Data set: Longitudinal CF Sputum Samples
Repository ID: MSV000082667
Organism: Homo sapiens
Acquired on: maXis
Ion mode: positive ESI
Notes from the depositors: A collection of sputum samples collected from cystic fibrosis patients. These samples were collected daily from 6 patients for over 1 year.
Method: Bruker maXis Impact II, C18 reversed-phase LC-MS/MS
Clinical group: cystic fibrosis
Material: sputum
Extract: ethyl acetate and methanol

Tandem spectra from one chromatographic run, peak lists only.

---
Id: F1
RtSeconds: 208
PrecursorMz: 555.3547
mz: [129.1006, 130.0846, 145.0666, 147.1094, 188.0663, 215.1375, 218.1526, 219.1538, 229.1534, 256.1295, 267.1146, 275.1022, 284.1283, 297.1508, 297.1775, 325.1458, 343.2347, 371.2275, 390.2479, 390.7547, 399.2606, 438.2390, 438.2740, 496.3542, 542.5826, 553.7914, 553.8167, 555.3525]
i: [5, 5, 3, 8, 6, 4, 6, 3, 6, 3, 4, 4, 3, 3, 3, 5, 5, 3, 3, 5, 4, 3, 3, 6, 3, 4, 4, 100]

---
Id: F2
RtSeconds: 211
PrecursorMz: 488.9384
mz: [86.0948, 102.0561, 129.1040, 130.0852, 136.0748, 143.1167, 145.0596, 171.0716, 199.1820, 200.1399, 201.1267, 213.1231, 215.1414, 229.1147, 243.1362, 249.1587, 258.1435, 259.1514, 263.1396, 265.1198, 277.1503, 293.1122, 372.2242, 404.2028, 457.7490, 460.7472, 466.2654, 466.7607]
i: [25, 25, 30, 31, 100, 19, 25, 24, 41, 17, 16, 23, 19, 23, 31, 50, 91, 16, 23, 27, 18, 30, 20, 32, 16, 17, 20, 27]

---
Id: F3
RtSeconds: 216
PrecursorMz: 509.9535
mz: [84.0455, 84.0814, 120.0808, 129.1033, 136.0739, 159.0866, 173.1297, 174.1336, 182.0778, 186.1259, 201.1222, 215.1360, 226.1159, 243.1456, 246.1775, 299.2095, 300.1923, 303.2039, 356.2316, 386.1782, 387.1769, 413.2415, 416.2847, 487.2371, 504.2736, 504.6125, 504.9391, 509.9539]
i: [9, 15, 27, 49, 8, 11, 12, 8, 10, 21, 16, 19, 16, 13, 16, 11, 10, 12, 14, 27, 10, 10, 20, 9, 16, 27, 9, 100]

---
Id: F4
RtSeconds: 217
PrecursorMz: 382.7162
mz: [84.0797, 85.0831, 102.0570, 113.0672, 120.0817, 127.0925, 129.1022, 136.0699, 137.0671, 143.0430, 159.0902, 181.0965, 186.1203, 187.1499, 209.0937, 215.1415, 224.1747, 226.1209, 230.1177, 243.1599, 244.1363, 246.1827, 254.1227, 271.1493, 314.1932, 339.2046, 352.1475, 369.1529]
i: [13, 9, 22, 9, 18, 10, 100, 10, 9, 9, 8, 14, 18, 10, 20, 9, 9, 37, 9, 19, 11, 19, 9, 12, 42, 11, 10, 25]

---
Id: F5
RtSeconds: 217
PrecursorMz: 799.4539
mz: [187.0703, 187.1069, 215.1403, 239.1798, 284.1937, 288.1140, 288.1566, 300.1521, 301.1549, 314.2055, 371.2327, 383.1881, 383.2293, 399.2212, 400.2274, 401.1997, 482.2701, 500.2675, 512.3071, 514.2842, 585.3654, 595.3428, 613.3538, 614.3671, 615.3652, 796.3768, 797.3356, 799.4592]
i: [17, 35, 17, 16, 14, 13, 19, 36, 20, 17, 11, 12, 12, 70, 18, 19, 13, 51, 55, 19, 13, 40, 100, 23, 15, 30, 13, 20]

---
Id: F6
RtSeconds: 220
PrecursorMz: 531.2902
mz: [86.0975, 118.0882, 120.0826, 147.0748, 173.1259, 187.1072, 187.1390, 201.1211, 205.1130, 215.1366, 229.1211, 233.1654, 276.0401, 295.1832, 300.1841, 301.2013, 302.1574, 302.1986, 303.1474, 362.2224, 399.2327, 453.2422, 457.1820, 477.2414, 481.9467, 518.2435, 520.5826, 522.7186]
i: [12, 11, 9, 9, 10, 9, 11, 36, 10, 100, 17, 9, 25, 10, 15, 15, 22, 10, 17, 11, 10, 10, 9, 12, 9, 9, 9, 9]

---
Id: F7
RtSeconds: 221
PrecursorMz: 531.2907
mz: [120.0797, 136.0709, 143.1163, 169.1307, 188.1561, 201.1231, 215.1382, 216.1450, 217.0807, 228.1734, 229.1161, 254.1146, 276.0407, 277.0430, 288.8025, 300.1597, 350.6965, 362.2002, 401.1378, 414.6906, 424.2296, 449.2425, 459.2488, 472.7404, 477.7641, 483.7564, 485.7541, 498.2457]
i: [15, 9, 7, 9, 6, 11, 100, 17, 11, 5, 8, 5, 58, 18, 6, 7, 10, 11, 6, 6, 6, 6, 6, 7, 6, 7, 6, 7]

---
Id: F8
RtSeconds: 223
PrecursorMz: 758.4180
mz: [185.1629, 187.1073, 188.1089, 213.1572, 288.1536, 401.2356, 558.3073, 558.8209, 608.8193, 609.3203, 610.3082, 615.3453, 651.3828, 651.8736, 665.3632, 665.8601, 666.3694, 667.3712, 749.9155, 755.3885, 756.7137, 758.4129]
i: [4, 100, 3, 7, 20, 3, 4, 4, 4, 4, 3, 4, 3, 5, 17, 8, 6, 3, 6, 3, 5, 18]

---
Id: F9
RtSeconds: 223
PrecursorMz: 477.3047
mz: [120.0815, 129.1014, 130.0871, 147.1103, 155.0792, 199.1798, 200.1874, 215.1389, 227.1764, 228.1785, 233.1633, 235.1151, 256.1346, 284.1243, 300.1575, 307.6776, 308.1810, 331.2349, 332.2369, 340.2598, 368.2085, 369.2144, 397.2044, 403.1879, 440.2529, 441.2478, 460.2776, 468.2559]
i: [20, 11, 12, 13, 14, 100, 20, 25, 73, 16, 17, 11, 9, 88, 10, 18, 19, 24, 9, 12, 9, 17, 58, 11, 15, 14, 9, 18]

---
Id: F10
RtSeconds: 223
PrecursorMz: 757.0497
mz: [185.1622, 187.1083, 188.1100, 201.1215, 213.1595, 257.1199, 276.0374, 279.1383, 288.1538, 292.1828, 369.1638, 401.2369, 494.7534, 500.2991, 506.2668, 508.7663, 515.3002, 545.1697, 558.3015, 616.3398, 665.3615, 665.8707, 666.3617, 705.3674, 749.4088, 749.9123, 751.7197, 757.0515]
i: [5, 100, 8, 6, 9, 4, 8, 6, 36, 4, 4, 10, 4, 8, 4, 5, 4, 4, 11, 5, 24, 7, 9, 4, 5, 7, 5, 14]

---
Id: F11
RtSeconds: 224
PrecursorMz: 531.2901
mz: [120.0804, 143.1218, 169.1361, 171.1140, 187.1415, 201.1222, 215.1381, 216.1419, 217.1465, 245.1326, 276.0414, 277.0410, 278.0391, 279.1191, 295.1756, 300.1649, 314.1539, 341.6856, 351.1891, 362.2072, 363.2150, 424.2228, 472.7495, 531.2832]
i: [16, 4, 5, 3, 6, 3, 100, 12, 5, 6, 85, 7, 5, 3, 7, 4, 4, 5, 3, 13, 5, 8, 5, 3]

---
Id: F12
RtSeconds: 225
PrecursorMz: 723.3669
mz: [185.1636, 201.1192, 213.1592, 214.1607, 229.1511, 232.1266, 243.1366, 263.1419, 285.1165, 300.1888, 301.1305, 303.1254, 357.1771, 357.2027, 361.1678, 489.2717, 583.2986, 599.3020, 608.3190, 629.8221, 652.6448, 692.7000, 717.0245, 717.3640, 717.6967, 720.3969, 721.3965, 723.3612]
i: [73, 15, 100, 23, 83, 19, 20, 14, 17, 16, 16, 14, 16, 16, 16, 19, 26, 15, 16, 16, 30, 19, 34, 34, 21, 76, 30, 79]

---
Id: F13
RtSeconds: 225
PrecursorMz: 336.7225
mz: [86.0949, 112.1089, 130.0662, 155.0773, 157.1052, 169.1066, 170.1103, 171.1168, 172.1046, 176.0571, 186.1443, 187.1430, 197.1004, 198.1061, 214.1316, 219.1118, 231.1523, 233.1530, 254.8964, 282.1889, 285.1402, 299.2183, 300.2222, 301.2467, 309.2104, 326.2308, 327.2148, 328.2166]
i: [17, 9, 9, 13, 16, 28, 15, 11, 9, 9, 11, 13, 43, 12, 26, 9, 18, 10, 9, 22, 9, 100, 23, 15, 14, 11, 65, 24]

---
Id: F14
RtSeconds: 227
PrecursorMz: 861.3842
mz: [355.1579, 399.2092, 471.2210, 476.1695, 487.3052, 515.6678, 533.7386, 545.2427, 618.2804, 625.2407, 630.3327, 661.3260, 703.7122, 731.7002, 766.7540, 789.5930, 795.3761, 804.4115, 810.8504, 843.6317, 843.8206, 844.3588, 855.2656, 857.1133, 857.3900, 858.0439, 859.4057, 861.3834]
i: [2, 3, 2, 3, 2, 2, 2, 2, 2, 2, 3, 2, 2, 2, 2, 3, 3, 2, 2, 2, 2, 2, 2, 2, 2, 2, 2, 100]

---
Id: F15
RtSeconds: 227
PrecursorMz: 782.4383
mz: [207.1018, 208.1018, 263.1345, 300.1916, 355.2349, 372.2241, 415.2221, 423.2257, 449.2155, 470.7273, 540.3419, 566.4775, 602.8180, 603.1807, 616.5507, 629.3249, 663.3122, 687.6353, 701.8270, 721.4937, 747.2910, 754.4067, 760.8823, 780.0475, 780.4067, 780.8254, 780.9103, 782.4356]
i: [6, 5, 6, 7, 6, 6, 5, 5, 6, 6, 7, 7, 5, 5, 5, 5, 6, 5, 5, 6, 5, 7, 7, 6, 16, 6, 6, 100]

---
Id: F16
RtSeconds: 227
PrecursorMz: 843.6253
mz: [136.0752, 357.7153, 430.1465, 459.2360, 487.2204, 542.7652, 563.2485, 567.1698, 572.2169, 615.2544, 637.8063, 676.9426, 697.0749, 698.2905, 712.2335, 716.2670, 747.3067, 769.0457, 774.3441, 789.0382, 804.6884, 824.8569, 829.2969, 840.3942, 841.3403, 841.4748, 841.9287, 843.6358]
i: [7, 7, 7, 9, 6, 8, 10, 7, 8, 7, 8, 6, 6, 6, 7, 7, 6, 6, 10, 7, 6, 6, 7, 12, 12, 8, 7, 100]

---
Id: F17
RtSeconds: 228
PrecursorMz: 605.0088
mz: [86.0957, 129.1032, 187.1441, 203.1388, 215.1358, 226.1168, 243.1400, 296.1925, 522.6288, 528.8280, 531.9669, 537.6385, 537.9678, 547.7701, 548.2809, 556.7828, 557.2889, 560.6567, 565.9863, 569.6587, 569.9902, 575.3160, 575.6541, 599.3312, 599.6642, 602.8008, 603.3016, 605.0078]
i: [7, 12, 8, 8, 7, 12, 5, 6, 6, 6, 6, 6, 9, 8, 9, 18, 10, 5, 10, 5, 5, 5, 8, 10, 6, 14, 18, 100]

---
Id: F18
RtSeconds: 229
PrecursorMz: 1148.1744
mz: [152.9122, 479.1978, 631.3551, 632.3397, 871.3902, 905.8644, 910.6165, 949.3067, 976.8883, 989.5820, 994.0098, 1042.4768, 1065.7189, 1076.8182, 1087.5931, 1089.9186, 1110.7893, 1115.6161, 1124.1567, 1124.8873, 1128.5588, 1129.2463, 1131.1384, 1136.7628, 1138.4712, 1144.9978, 1145.5063, 1148.1868]
i: [6, 7, 7, 7, 7, 15, 6, 8, 7, 9, 8, 11, 8, 8, 7, 7, 9, 7, 8, 7, 8, 7, 10, 9, 8, 6, 9, 100]

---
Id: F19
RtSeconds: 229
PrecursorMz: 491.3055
mz: [86.0979, 120.0802, 129.1044, 136.0751, 193.1306, 197.1220, 201.1205, 203.1372, 207.1074, 215.1386, 217.1352, 219.1477, 229.1161, 229.1551, 246.1852, 247.1406, 263.1418, 264.1409, 267.1363, 284.1236, 300.1421, 316.1704, 360.6983, 383.2784, 416.2303, 468.3600, 479.3246, 486.2548]
i: [59, 59, 57, 60, 33, 39, 83, 66, 32, 70, 40, 46, 44, 51, 39, 58, 62, 59, 53, 65, 33, 37, 36, 33, 37, 98, 46, 100]

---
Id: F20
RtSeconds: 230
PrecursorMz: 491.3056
mz: [86.0970, 102.0556, 120.0806, 121.0806, 132.1008, 155.0820, 159.0921, 166.0832, 173.0928, 200.1363, 201.1206, 203.1428, 215.1434, 225.1240, 233.1610, 243.1309, 263.1383, 284.1221, 300.1519, 383.2721, 386.1441, 390.2449, 397.2036, 424.2227, 434.2474, 468.3569, 469.7017, 486.2484]
i: [40, 26, 16, 14, 19, 20, 14, 13, 13, 22, 25, 44, 17, 12, 15, 21, 100, 49, 13, 17, 13, 15, 15, 13, 14, 15, 12, 21]

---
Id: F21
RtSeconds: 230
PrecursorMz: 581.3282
mz: [127.0868, 129.0989, 183.0711, 187.1451, 189.1217, 200.1003, 215.1374, 229.1541, 233.1432, 240.0949, 245.1319, 299.1689, 328.2020, 358.2123, 398.2412, 398.2743, 436.2983, 453.2529, 471.2767, 515.2144, 522.7607, 524.2841, 526.2950, 575.6480, 576.3260, 579.3035, 579.7471, 581.3226]
i: [28, 40, 29, 28, 45, 54, 28, 97, 24, 26, 22, 23, 24, 26, 24, 31, 23, 36, 23, 32, 25, 45, 100, 27, 32, 23, 29, 70]

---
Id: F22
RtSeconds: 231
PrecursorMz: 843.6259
mz: [120.0791, 229.1506, 378.2006, 472.2085, 540.3315, 542.2401, 583.2980, 588.2935, 598.3666, 607.7333, 619.7845, 678.7631, 717.7521, 721.3254, 754.9749, 782.3807, 784.2471, 826.0995, 832.6106, 833.1197, 836.3412, 836.4697, 839.3516, 840.1077, 840.3699, 840.4637, 840.8650, 843.6263]
i: [1, 2, 1, 1, 1, 1, 1, 1, 1, 1, 1, 1, 1, 1, 1, 1, 1, 1, 1, 1, 1, 1, 1, 1, 1, 2, 1, 100]

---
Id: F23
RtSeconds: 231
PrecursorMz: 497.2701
mz: [104.0544, 120.0789, 127.0881, 136.0772, 145.0992, 147.1145, 165.0531, 173.0915, 175.0894, 187.1092, 215.0969, 217.1292, 219.0796, 245.0953, 247.0727, 248.0724, 252.1436, 268.1430, 295.1493, 318.1095, 318.1446, 353.6960, 386.1425, 414.2605, 419.1598, 424.1805, 489.9556, 495.2191]
i: [31, 34, 14, 73, 100, 23, 29, 39, 20, 29, 20, 18, 15, 12, 66, 13, 28, 18, 24, 23, 17, 12, 13, 13, 26, 22, 13, 32]

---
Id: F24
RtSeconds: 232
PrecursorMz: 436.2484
mz: [84.0477, 86.0958, 102.0539, 112.0872, 129.1014, 167.0838, 183.1454, 185.1296, 186.1241, 201.1220, 209.0953, 215.1379, 226.1253, 228.1347, 233.1509, 243.1461, 267.1777, 269.1688, 271.1487, 285.1964, 297.1650, 299.2075, 314.1906, 339.1653, 369.1465, 386.1760, 387.1830, 398.2724]
i: [10, 26, 13, 9, 43, 10, 12, 8, 36, 9, 18, 14, 32, 13, 14, 21, 10, 10, 15, 23, 11, 10, 30, 11, 9, 100, 20, 16]

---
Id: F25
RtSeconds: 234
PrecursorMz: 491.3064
mz: [86.0976, 102.0542, 120.0793, 155.0787, 157.1087, 166.0848, 183.1474, 197.1262, 201.1248, 203.1392, 204.1421, 225.1253, 229.1533, 231.1753, 242.1962, 253.1643, 263.1013, 263.1357, 284.1225, 310.0681, 355.2827, 366.2481, 369.2128, 397.2015, 447.7384, 468.3614, 469.3659, 486.2531]
i: [14, 22, 16, 21, 11, 21, 9, 14, 11, 53, 14, 10, 14, 11, 13, 10, 17, 10, 100, 10, 14, 18, 13, 10, 11, 38, 19, 31]

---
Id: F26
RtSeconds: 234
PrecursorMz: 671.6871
mz: [120.0814, 159.0904, 212.1386, 243.1281, 263.1379, 264.1411, 265.1448, 300.1165, 318.1265, 323.1671, 374.1679, 392.1909, 431.2116, 448.2193, 457.2612, 458.2685, 544.2911, 568.2729, 574.2908, 585.2933, 586.3154, 665.3656, 666.0204, 669.3028, 669.4103, 669.5240, 669.6888, 669.8957]
i: [4, 4, 3, 4, 100, 20, 4, 3, 3, 15, 3, 3, 8, 4, 5, 3, 8, 4, 3, 11, 3, 4, 4, 5, 4, 3, 4, 3]

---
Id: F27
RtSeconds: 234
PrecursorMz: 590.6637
mz: [86.0975, 118.0857, 120.0791, 129.1027, 187.0653, 226.1161, 233.1626, 234.1683, 243.1393, 244.0923, 261.1600, 390.2027, 423.2734, 457.2578, 460.2499, 461.2494, 502.2902, 504.2402, 545.3383, 556.7926, 557.2933, 573.3315, 574.3351, 580.3029, 584.9872, 588.3149, 588.8221, 590.6612]
i: [14, 7, 27, 11, 9, 12, 100, 26, 11, 10, 32, 9, 6, 7, 30, 11, 7, 8, 20, 21, 10, 27, 15, 8, 12, 17, 28, 80]

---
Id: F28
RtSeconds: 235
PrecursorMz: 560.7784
mz: [101.0683, 129.1012, 132.1013, 185.1289, 201.1246, 223.1054, 231.1690, 251.1009, 263.1344, 270.1083, 285.1569, 287.1389, 299.1928, 342.2036, 355.2286, 370.1687, 380.1485, 382.1465, 398.1685, 399.1734, 427.2804, 493.2206, 494.2343, 497.2256, 513.2617, 513.5121, 548.2780, 558.7863]
i: [17, 17, 31, 17, 23, 100, 20, 47, 17, 18, 18, 27, 15, 18, 15, 21, 57, 22, 76, 16, 21, 34, 17, 38, 21, 16, 14, 15]

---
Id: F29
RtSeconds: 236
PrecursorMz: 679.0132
mz: [132.0978, 171.0740, 245.1803, 249.1584, 263.1361, 300.1167, 318.1284, 319.1337, 323.1718, 344.1804, 413.2035, 431.2116, 432.2147, 433.2197, 516.3005, 526.2864, 527.2797, 530.2740, 544.2964, 545.3028, 546.3010, 588.3323, 588.8165, 649.2993, 675.2931, 675.3860, 676.3929, 679.0094]
i: [16, 16, 18, 10, 100, 53, 62, 15, 11, 10, 17, 89, 63, 10, 19, 19, 14, 10, 65, 52, 17, 24, 14, 10, 10, 35, 20, 36]

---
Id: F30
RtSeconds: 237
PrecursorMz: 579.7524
mz: [120.0814, 129.1002, 155.1157, 159.0931, 215.1395, 227.1749, 229.1134, 267.1586, 272.1714, 301.1528, 448.1807, 450.6896, 464.4823, 464.6755, 472.1706, 474.1734, 487.5937, 491.7315, 500.1982, 501.2558, 510.7101, 514.7104, 523.2166, 558.4604, 574.0096, 576.3607, 576.8663, 579.7548]
i: [22, 13, 11, 17, 20, 13, 11, 9, 11, 10, 11, 18, 11, 20, 10, 15, 10, 12, 16, 11, 10, 11, 20, 11, 12, 34, 32, 100]
